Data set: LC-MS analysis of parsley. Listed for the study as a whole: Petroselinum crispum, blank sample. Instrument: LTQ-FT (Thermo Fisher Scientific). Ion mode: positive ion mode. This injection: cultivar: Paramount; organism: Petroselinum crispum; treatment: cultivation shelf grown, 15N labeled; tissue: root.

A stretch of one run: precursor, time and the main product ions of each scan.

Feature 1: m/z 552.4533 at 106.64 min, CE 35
{475.7875, 257} / {477.7255, 513} / {479.0223, 318} / {515.0197, 349} / {516.7130, 437} / {521.8573, 999} / {534.7513, 498} / {537.0209, 714}

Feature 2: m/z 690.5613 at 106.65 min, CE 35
{615.9456, 821} / {646.1235, 999}

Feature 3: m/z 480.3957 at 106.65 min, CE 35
{318.8472, 691} / {389.8300, 999} / {390.7410, 264} / {408.8099, 118} / {434.8785, 378} / {435.9151, 381} / {437.1755, 130} / {452.8568, 164} / {458.1036, 282}

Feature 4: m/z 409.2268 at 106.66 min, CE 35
{318.8627, 999} / {319.7553, 58} / {351.0535, 53} / {359.8135, 53} / {367.6866, 64} / {391.7267, 92}

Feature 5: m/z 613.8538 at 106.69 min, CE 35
{336.1735, 879} / {525.0078, 637} / {541.2425, 248} / {584.7709, 999}

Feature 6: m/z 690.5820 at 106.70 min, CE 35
{629.3135, 999}

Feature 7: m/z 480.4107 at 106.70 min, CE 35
{318.9631, 558} / {389.8160, 999} / {408.0371, 217} / {416.2312, 192} / {434.8913, 549} / {435.8393, 802} / {444.3229, 361} / {447.7817, 86} / {456.8938, 134} / {471.8193, 182}

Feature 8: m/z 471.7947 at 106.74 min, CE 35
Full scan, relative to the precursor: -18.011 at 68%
{399.8936, 357} / {403.4861, 288} / {410.2747, 311} / {423.9879, 338} / {427.2115, 550} / {444.9717, 905} / {448.3282, 999} / {454.0347, 557} / {457.8794, 203} / {464.0815, 507}

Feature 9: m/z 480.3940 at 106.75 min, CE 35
{318.9618, 806} / {389.9056, 999} / {390.8625, 460} / {406.8407, 132} / {408.8517, 86} / {434.8339, 434} / {435.7826, 393} / {436.8292, 170} / {444.2930, 200} / {451.7063, 109} / {452.7990, 195} / {454.1358, 99} / {457.1508, 72} / {461.8950, 107}

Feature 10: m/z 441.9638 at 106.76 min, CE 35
{247.0092, 244} / {294.1061, 395} / {351.7554, 527} / {369.6527, 269} / {382.7744, 244} / {404.3623, 395} / {410.4193, 345} / {423.9229, 999} / {427.0909, 344} / {428.2288, 426} / {433.8528, 402} / {437.1268, 662}
